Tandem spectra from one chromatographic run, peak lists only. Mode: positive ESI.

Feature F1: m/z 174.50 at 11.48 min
135.041 999
149.022 933
84.958 805
163.036 626
162.114 591
171.093 567
130.065 560
157.089 545
170.095 497
143.087 456

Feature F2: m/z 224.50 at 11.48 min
205.157 999
149.023 739
159.066 347
177.125 262
220.181 256
177.058 251
91.055 229
129.063 228
219.173 221
216.199 220

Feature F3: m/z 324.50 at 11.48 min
302.236 999
275.106 578
307.134 535
229.099 376
299.141 266
301.141 251
315.139 213
269.134 181
85.027 159
312.227 157

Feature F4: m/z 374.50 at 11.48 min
149.023 999
367.265 945
355.073 719
267.000 528
356.066 507
371.101 406
357.068 365
59.049 294
253.141 291
364.274 265

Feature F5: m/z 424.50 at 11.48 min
414.298 999
415.303 342
339.269 243
405.221 98
321.256 96
315.076 62
416.301 54
340.271 47
415.250 46
175.147 44

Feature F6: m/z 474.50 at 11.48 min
341.015 999
470.264 956
454.291 828
445.115 786
464.284 765
429.088 599
462.266 448
446.118 414
471.128 393
342.013 347

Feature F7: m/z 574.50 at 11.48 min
555.255 999
556.262 440
554.265 398
470.271 389
565.254 258
557.280 250
563.320 203
561.242 203
414.299 194
560.246 191

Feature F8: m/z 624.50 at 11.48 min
605.328 999
610.185 628
355.069 539
357.181 522
612.187 377
611.185 351
606.342 328
607.324 324
606.196 321
603.324 262

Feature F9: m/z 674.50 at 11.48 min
667.334 999
662.293 590
657.327 497
669.333 477
664.284 462
663.309 423
651.347 409
647.228 388
665.256 344
654.352 342

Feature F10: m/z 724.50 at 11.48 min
711.355 999
701.379 457
707.348 431
720.373 394
722.193 385
715.309 345
713.330 344
712.352 334
721.212 316
718.399 314

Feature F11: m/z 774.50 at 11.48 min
760.196 999
751.356 843
757.375 490
768.409 476
759.195 417
758.240 371
769.611 357
718.075 345
759.412 312
761.396 297

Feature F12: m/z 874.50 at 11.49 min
861.441 999
855.413 683
858.467 666
863.343 571
864.530 550
855.496 511
860.422 507
851.972 488
865.538 471
857.532 449

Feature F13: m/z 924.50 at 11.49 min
921.994 999
912.275 447
911.549 420
902.936 392
915.256 392
909.511 390
903.414 389
907.245 377
905.165 349
908.807 336

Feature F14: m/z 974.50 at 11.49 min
961.512 999
958.593 917
957.828 882
963.957 826
954.554 823
956.409 799
972.385 779
967.513 771
957.511 770
958.189 741

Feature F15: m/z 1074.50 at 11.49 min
1057.043 999
1056.543 793
1056.787 722
1057.281 659
1061.558 640
1056.292 624
1066.043 591
1065.786 571
1066.279 537
1057.821 481

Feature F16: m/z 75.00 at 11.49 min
59.048 999
53.001 303
69.041 266
61.027 128
60.078 127
72.077 110
50.015 92
60.049 81
57.048 79
53.037 76

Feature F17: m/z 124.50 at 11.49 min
118.084 999
58.065 447
59.048 225
73.064 147
72.079 146
114.088 131
122.093 118
65.038 116
81.067 107
59.071 104

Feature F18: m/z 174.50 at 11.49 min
149.023 999
130.073 826
135.047 719
162.112 628
120.082 622
157.104 618
163.038 549
156.080 481
121.094 473
154.076 459

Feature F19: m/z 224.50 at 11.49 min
149.023 999
205.159 906
220.187 536
159.068 410
121.100 298
119.087 296
129.071 287
165.058 286
222.120 286
217.109 257

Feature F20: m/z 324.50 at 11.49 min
229.092 999
302.228 729
307.126 595
275.104 537
301.146 339
85.027 245
276.101 222
303.236 188
289.112 184
299.133 175

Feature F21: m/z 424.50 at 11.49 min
414.298 999
415.300 343
339.266 221
321.256 161
185.116 114
405.220 105
416.311 67
158.081 54
340.271 50
295.099 49

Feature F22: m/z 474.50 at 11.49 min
445.119 999
341.018 879
454.291 764
470.268 682
462.269 648
429.092 582
464.277 523
446.124 481
471.282 472
471.137 458

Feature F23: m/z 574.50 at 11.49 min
555.254 999
470.267 546
554.257 399
556.256 329
560.269 246
414.300 223
563.332 167
558.271 163
558.104 158
565.282 150

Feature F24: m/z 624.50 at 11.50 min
610.183 999
605.329 966
357.184 619
611.182 599
355.069 571
607.329 476
606.188 442
606.340 430
603.316 412
609.354 393

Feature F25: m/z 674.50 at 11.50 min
667.329 999
429.090 793
647.227 631
671.336 579
669.312 528
657.363 409
660.339 406
657.233 395
672.248 384
661.261 383

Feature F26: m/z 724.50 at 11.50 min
711.357 999
717.372 575
712.367 461
721.377 329
715.435 326
713.355 325
701.377 285
707.237 267
701.229 265
711.197 228

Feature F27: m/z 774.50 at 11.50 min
757.402 999
755.372 736
760.226 701
769.383 625
752.383 599
771.367 541
766.305 518
758.237 518
769.522 502
756.400 437

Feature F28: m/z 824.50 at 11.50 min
343.211 999
328.225 306
818.486 222
344.215 208
187.144 184
802.483 180
215.141 173
427.292 172
810.373 170
803.473 127

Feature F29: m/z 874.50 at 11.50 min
850.819 999
868.456 815
852.807 697
864.442 602
860.322 583
577.516 557
859.426 525
864.785 507
855.708 506
861.499 485

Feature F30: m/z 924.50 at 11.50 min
921.977 999
915.585 993
914.582 696
921.554 662
909.034 584
919.411 515
903.602 513
913.942 476
911.245 442
912.892 439

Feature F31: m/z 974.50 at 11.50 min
969.714 999
951.495 841
970.489 828
957.980 776
971.738 750
966.635 726
965.520 700
963.532 699
955.610 699
951.411 644

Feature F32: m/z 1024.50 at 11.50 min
343.212 999
328.226 306
993.768 278
802.482 257
803.466 221
344.214 217
1002.310 213
427.290 209
1021.534 201
1001.833 200

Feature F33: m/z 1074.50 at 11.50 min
1056.535 999
1056.788 890
1057.040 872
1056.288 845
1066.031 577
343.211 548
1066.524 521
1057.294 464
1066.277 443
1057.543 390

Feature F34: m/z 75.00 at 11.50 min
59.049 999
69.046 172
60.051 133
53.001 109
61.042 77
53.040 68
54.036 62
61.031 55
60.080 55
72.044 48

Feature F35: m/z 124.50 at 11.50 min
118.085 999
58.064 441
59.048 318
73.063 238
65.038 220
121.029 197
72.080 161
59.070 130
77.038 129
114.093 129

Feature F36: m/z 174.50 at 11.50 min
149.023 999
135.045 899
84.960 685
162.114 680
105.072 655
107.053 507
164.050 493
156.086 464
133.066 462
157.093 445

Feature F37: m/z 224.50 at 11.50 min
149.022 999
205.161 769
220.183 324
159.065 312
217.107 261
165.056 260
211.132 210
177.055 209
145.103 199
207.164 191

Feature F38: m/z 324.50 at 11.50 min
275.100 999
229.096 823
307.128 748
302.231 722
289.121 305
301.140 277
255.109 192
269.128 179
285.131 165
230.100 162

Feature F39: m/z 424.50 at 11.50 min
414.301 999
415.306 301
339.268 190
321.260 111
405.229 81
416.305 55
415.192 40
175.149 39
322.262 38
215.180 35

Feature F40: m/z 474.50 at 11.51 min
470.267 999
454.296 867
341.021 642
462.269 616
445.121 611
429.094 598
464.288 415
414.303 326
471.276 313
446.125 304

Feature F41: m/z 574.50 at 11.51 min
555.255 999
470.263 697
554.255 543
556.264 412
414.294 386
557.245 349
551.249 319
566.260 315
561.264 238
563.333 232

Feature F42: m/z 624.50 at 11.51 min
610.186 999
605.334 699
355.071 517
603.316 492
357.180 473
611.186 430
612.189 405
606.196 391
607.334 306
606.339 292

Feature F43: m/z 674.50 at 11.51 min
667.332 999
668.350 826
662.298 605
664.295 547
671.328 451
647.235 443
657.347 437
663.282 429
665.266 410
651.365 405

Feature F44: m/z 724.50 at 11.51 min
711.364 999
712.347 366
722.375 335
721.229 277
705.092 250
713.347 244
709.354 241
702.111 225
701.389 218
704.127 194

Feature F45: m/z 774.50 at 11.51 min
755.389 999
756.402 719
758.229 661
751.374 540
757.399 499
771.390 474
760.224 456
758.377 439
767.435 382
759.214 368

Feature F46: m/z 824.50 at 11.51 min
343.210 999
328.223 274
215.138 253
427.288 250
818.466 210
344.213 170
187.144 139
802.462 103
808.851 101
820.991 90

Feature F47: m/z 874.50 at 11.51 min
852.826 999
853.431 982
343.209 959
865.401 823
857.432 821
853.824 820
857.217 784
860.445 782
860.608 729
853.631 708

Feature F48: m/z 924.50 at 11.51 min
905.101 999
909.535 751
908.937 538
912.557 501
902.514 496
909.938 482
905.314 460
910.488 460
908.401 459
921.973 448

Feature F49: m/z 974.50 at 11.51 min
971.779 999
962.167 939
961.531 912
963.503 882
957.524 852
949.977 850
965.531 797
965.695 767
970.486 763
962.391 760

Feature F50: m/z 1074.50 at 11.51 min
1056.790 999
1057.045 787
1056.536 755
1056.289 651
1057.297 627
1057.548 584
1066.279 567
1066.523 493
343.211 486
1066.021 470

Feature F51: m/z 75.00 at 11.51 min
59.048 999
61.028 224
69.044 202
58.064 149
53.001 146
72.079 132
60.049 115
53.035 82
54.000 51
51.022 49

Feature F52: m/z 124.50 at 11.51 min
118.085 999
58.064 673
59.048 313
121.089 267
77.037 247
65.038 228
121.029 186
119.089 174
59.072 166
115.055 160

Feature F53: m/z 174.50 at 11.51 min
149.025 999
163.044 968
135.045 764
133.071 589
159.076 513
156.073 470
153.111 465
135.109 457
170.100 456
105.071 448

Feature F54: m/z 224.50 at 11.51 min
205.159 999
149.021 989
159.063 534
220.186 419
217.104 384
153.127 365
165.056 271
163.148 262
129.067 256
128.059 255

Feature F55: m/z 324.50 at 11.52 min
229.095 999
307.129 915
275.103 913
302.232 555
255.112 255
304.227 245
230.099 245
315.136 214
289.120 209
301.133 182

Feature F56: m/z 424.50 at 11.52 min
414.303 999
415.306 379
339.271 221
321.258 166
133.101 72
159.118 66
201.165 63
161.135 62
340.270 61
416.304 60

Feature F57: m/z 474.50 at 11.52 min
454.293 999
341.020 808
470.271 786
445.123 764
429.089 592
415.309 442
464.289 362
342.021 350
471.270 309
430.090 308

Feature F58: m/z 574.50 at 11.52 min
470.267 999
555.257 628
554.255 412
414.298 367
454.294 300
471.273 285
556.267 263
455.306 244
415.306 218
472.270 190

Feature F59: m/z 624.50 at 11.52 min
610.184 999
605.328 715
355.067 564
606.191 545
357.183 528
603.316 525
611.184 459
601.294 380
612.190 324
602.347 312

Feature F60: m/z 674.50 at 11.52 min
667.329 999
663.296 420
668.320 410
653.363 355
662.352 327
651.195 324
669.247 318
665.227 296
662.297 287
343.207 281

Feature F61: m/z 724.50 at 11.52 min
711.355 999
702.099 741
712.364 715
215.130 558
701.374 531
704.198 430
707.337 414
719.216 405
721.215 404
713.366 385

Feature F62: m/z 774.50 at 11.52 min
755.373 999
756.392 448
758.227 357
760.054 345
758.384 293
771.384 286
772.338 277
761.571 275
762.049 256
767.517 256

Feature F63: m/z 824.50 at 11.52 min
343.208 999
344.206 295
328.221 203
215.136 197
187.143 196
818.469 182
427.286 155
819.456 107
809.284 107
376.193 89

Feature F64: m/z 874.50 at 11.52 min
343.206 999
857.426 902
853.020 764
853.424 764
853.627 717
855.341 640
861.435 570
862.522 569
861.233 545
853.217 543

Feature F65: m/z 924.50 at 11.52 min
906.264 999
915.913 812
752.289 796
922.535 777
902.651 775
913.440 713
902.434 708
922.026 684
911.905 681
838.438 654

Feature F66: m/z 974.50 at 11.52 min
965.527 999
956.105 713
955.830 675
965.997 657
958.474 655
966.571 639
963.558 634
899.662 597
970.513 573
957.370 549

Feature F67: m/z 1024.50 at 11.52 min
343.209 999
427.293 266
328.222 253
344.212 218
802.480 213
215.138 144
930.533 108
703.404 104
704.411 101
556.344 101

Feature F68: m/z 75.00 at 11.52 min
59.048 999
61.031 141
55.052 129
53.001 115
60.048 101
69.043 83
70.063 78
60.080 67
71.059 48
65.039 35

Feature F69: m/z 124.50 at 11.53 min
118.087 999
58.065 515
59.049 359
65.040 252
72.082 181
107.069 171
59.071 160
73.065 157
121.029 149
91.054 147

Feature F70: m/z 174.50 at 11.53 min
149.026 999
135.045 487
163.037 453
162.114 440
170.092 423
141.073 384
158.096 382
105.068 376
157.089 365
135.103 364

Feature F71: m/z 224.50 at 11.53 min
149.020 999
205.157 944
220.179 603
159.061 439
165.052 432
206.168 317
209.145 302
221.136 282
177.052 262
155.074 238

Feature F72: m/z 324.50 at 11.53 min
307.127 999
275.103 846
229.097 760
302.233 651
255.114 311
289.116 280
301.140 241
297.133 213
315.131 189
230.098 171

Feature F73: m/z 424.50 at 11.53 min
414.300 999
415.303 351
339.269 190
321.258 187
405.223 79
416.310 66
340.269 55
201.160 53
185.128 44
133.099 39

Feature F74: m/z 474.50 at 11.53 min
341.016 999
470.258 919
445.116 879
454.294 685
429.084 682
415.302 389
342.017 370
464.278 335
446.124 297
430.087 290

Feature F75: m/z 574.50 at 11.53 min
470.266 999
555.257 969
554.250 636
414.302 606
454.292 383
571.259 345
556.265 343
559.266 334
569.293 313
563.195 278

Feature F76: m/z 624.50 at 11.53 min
357.181 999
611.188 891
610.189 868
355.070 836
605.334 745
603.313 582
606.185 545
355.263 517
612.191 507
607.328 457

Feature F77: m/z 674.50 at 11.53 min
667.338 999
655.344 592
429.080 414
628.164 395
659.362 393
653.335 378
651.358 344
669.337 336
644.139 331
650.146 330

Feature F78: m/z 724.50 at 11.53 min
711.350 999
712.364 552
721.209 471
713.354 436
718.361 426
215.126 404
701.363 377
703.269 359
343.208 332
717.198 330

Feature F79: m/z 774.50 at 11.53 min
755.378 999
756.380 455
757.412 413
758.227 271
759.225 250
751.358 249
758.404 176
752.466 176
754.368 162
761.404 148

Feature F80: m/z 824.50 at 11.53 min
343.211 999
328.223 317
344.212 254
215.138 241
427.295 188
187.145 175
818.462 116
802.469 111
703.402 77
574.356 75

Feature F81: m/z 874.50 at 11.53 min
861.015 999
853.422 902
853.637 871
343.210 788
852.817 788
853.025 775
853.219 773
855.077 739
854.031 565
868.576 519

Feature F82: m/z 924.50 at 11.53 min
916.767 999
922.533 952
904.424 882
910.292 830
902.450 826
837.837 800
919.458 754
911.191 753
917.966 753
687.342 704

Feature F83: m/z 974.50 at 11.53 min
963.375 999
966.577 965
951.507 890
971.915 866
970.803 832
958.887 827
969.246 826
955.769 825
969.854 825
955.406 819

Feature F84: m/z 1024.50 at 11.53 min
343.208 999
328.225 263
427.290 245
344.209 229
802.469 220
703.398 205
215.137 135
1002.476 125
1001.310 118
994.011 118

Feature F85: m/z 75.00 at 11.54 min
59.049 999
69.047 273
73.049 171
53.004 123
53.041 111
72.084 71
70.065 70
60.082 53
61.029 53
58.064 52

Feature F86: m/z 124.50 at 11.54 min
118.086 999
58.065 708
59.049 322
59.071 266
65.038 240
70.065 219
122.095 195
121.026 194
109.016 170
72.082 150

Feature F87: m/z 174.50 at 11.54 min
135.045 999
163.039 836
149.026 786
93.068 719
84.960 616
162.114 595
153.067 546
170.099 493
121.085 485
130.066 461

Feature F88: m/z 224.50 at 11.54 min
149.024 999
205.159 483
159.066 430
189.097 276
203.061 256
206.165 245
158.024 236
165.054 225
220.182 202
91.054 201

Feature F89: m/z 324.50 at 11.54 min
275.102 999
229.095 839
302.232 685
307.128 651
255.112 345
315.131 283
303.236 235
289.117 221
283.108 179
276.102 168

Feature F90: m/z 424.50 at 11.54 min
414.300 999
415.305 417
339.270 195
321.258 147
416.307 81
405.224 67
340.274 62
158.082 33
322.261 33
201.164 33

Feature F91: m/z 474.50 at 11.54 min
470.265 999
454.293 932
445.123 705
341.021 665
429.089 498
415.301 410
464.286 360
462.265 340
471.277 337
471.137 311

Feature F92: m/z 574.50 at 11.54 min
555.259 999
470.270 775
569.262 559
554.267 427
557.266 400
562.316 364
556.259 327
553.255 289
547.331 289
560.246 277

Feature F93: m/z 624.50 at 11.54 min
605.328 999
606.190 842
355.068 781
610.178 775
357.179 602
611.190 582
607.324 571
603.316 564
612.182 531
604.316 329

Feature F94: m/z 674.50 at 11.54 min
667.332 999
661.262 683
429.082 598
650.167 597
663.306 536
664.409 535
657.248 531
629.224 465
669.323 454
652.350 403

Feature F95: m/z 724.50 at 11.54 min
711.356 999
721.216 687
712.360 495
215.130 404
717.275 326
715.338 306
701.355 296
713.356 273
722.219 266
515.104 255

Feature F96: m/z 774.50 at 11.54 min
755.378 999
756.367 450
757.392 232
759.227 191
761.392 165
758.226 158
769.336 142
767.344 99
764.063 95
766.497 91

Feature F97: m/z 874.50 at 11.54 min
862.503 999
343.214 922
853.634 921
853.433 688
857.440 555
867.450 526
853.827 523
853.233 501
865.428 494
853.027 491

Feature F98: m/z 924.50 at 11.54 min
918.533 999
920.525 802
921.318 738
902.445 678
907.369 674
922.232 648
904.742 646
910.108 643
914.359 620
919.406 618

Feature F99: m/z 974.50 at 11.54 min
960.593 999
955.533 773
951.757 772
972.145 759
961.529 756
971.397 712
969.562 684
963.403 661
899.635 661
962.580 630

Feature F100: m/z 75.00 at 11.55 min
59.050 999
69.045 257
60.049 232
61.041 198
53.004 149
54.002 104
70.061 88
60.082 76
53.039 46
55.055 42

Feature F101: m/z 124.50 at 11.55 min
118.087 999
58.065 581
65.038 400
59.050 367
107.071 206
121.030 205
72.081 204
73.066 166
114.090 157
59.073 149

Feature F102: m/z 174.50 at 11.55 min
149.024 999
162.112 926
170.092 789
163.039 754
152.142 558
150.032 556
159.065 496
135.045 475
171.144 435
131.081 415

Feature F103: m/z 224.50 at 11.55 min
205.158 999
149.023 741
220.180 494
203.059 296
159.064 265
207.032 208
206.164 199
165.057 177
151.111 173
91.053 170

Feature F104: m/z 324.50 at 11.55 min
229.096 999
275.103 925
307.125 670
302.230 630
255.114 563
315.134 459
308.133 258
283.110 238
302.142 237
289.116 217

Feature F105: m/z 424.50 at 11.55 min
414.297 999
415.302 317
339.266 181
321.257 140
185.117 79
340.274 71
322.259 47
416.304 46
161.131 39
158.080 38

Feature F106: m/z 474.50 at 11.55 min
470.267 999
454.292 860
341.018 639
445.122 589
429.091 523
414.303 474
415.307 442
471.273 428
455.295 322
464.290 300

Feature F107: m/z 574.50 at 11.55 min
555.253 999
470.270 838
554.261 622
556.261 379
415.306 321
471.270 299
568.258 244
569.223 233
571.255 219
557.271 217

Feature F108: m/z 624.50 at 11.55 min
610.175 999
605.331 891
606.189 769
603.315 591
355.067 511
611.184 500
612.183 411
607.337 400
357.180 338
355.261 336

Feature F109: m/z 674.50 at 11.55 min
667.326 999
653.311 537
668.352 447
657.243 374
529.211 367
659.306 338
665.248 324
669.316 315
651.369 311
341.015 295

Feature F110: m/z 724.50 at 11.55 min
711.360 999
721.216 485
712.364 327
707.339 326
705.224 300
713.397 268
709.300 249
722.272 234
702.105 213
706.124 206

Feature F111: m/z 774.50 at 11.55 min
755.384 999
756.378 470
757.384 254
758.224 166
751.314 148
755.048 123
762.068 101
760.238 96
759.216 92
764.036 92

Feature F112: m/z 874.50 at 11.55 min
862.509 999
853.835 922
853.629 790
853.430 753
343.207 713
854.244 659
867.458 600
853.217 550
852.815 549
872.009 530

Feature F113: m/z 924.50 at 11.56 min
906.237 999
922.031 873
910.410 766
909.787 735
907.266 685
910.959 661
896.276 655
919.541 638
911.914 636
905.511 608

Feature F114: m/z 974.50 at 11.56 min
965.529 999
968.152 663
957.240 608
963.580 589
971.554 557
971.800 553
959.871 513
966.343 500
968.320 478
965.857 478

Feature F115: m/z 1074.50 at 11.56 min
1057.050 999
1057.301 916
1057.554 856
1056.790 848
1056.534 788
1057.801 619
1066.530 594
343.212 576
1056.288 519
1066.792 471

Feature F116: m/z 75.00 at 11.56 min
59.051 999
61.039 298
69.044 197
60.081 151
53.004 111
58.867 106
58.066 97
65.040 54
50.016 48
53.037 43

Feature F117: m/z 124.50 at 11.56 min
118.084 999
58.066 691
121.033 253
59.049 227
65.039 194
59.073 169
114.090 139
107.071 136
77.038 129
122.097 120

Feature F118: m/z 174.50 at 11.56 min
135.044 999
149.022 944
123.115 537
163.039 509
135.109 492
133.100 489
162.110 476
105.070 447
161.093 442
156.077 405

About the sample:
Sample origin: Homo sapiens
Acquired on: TripleTOF 5600+
Study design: Serum metabolomics of patients with non-alcoholic steatohepatitis (NASH) and patients with hepatocellular carcinoma arising on a NASH background (NASH-HCC). The study looks for metabolites and pathways that separate the two groups.
Sample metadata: material: serum; method: SWATH positive mode; clinical group: NASH with hepatocellular carcinoma
Dataset: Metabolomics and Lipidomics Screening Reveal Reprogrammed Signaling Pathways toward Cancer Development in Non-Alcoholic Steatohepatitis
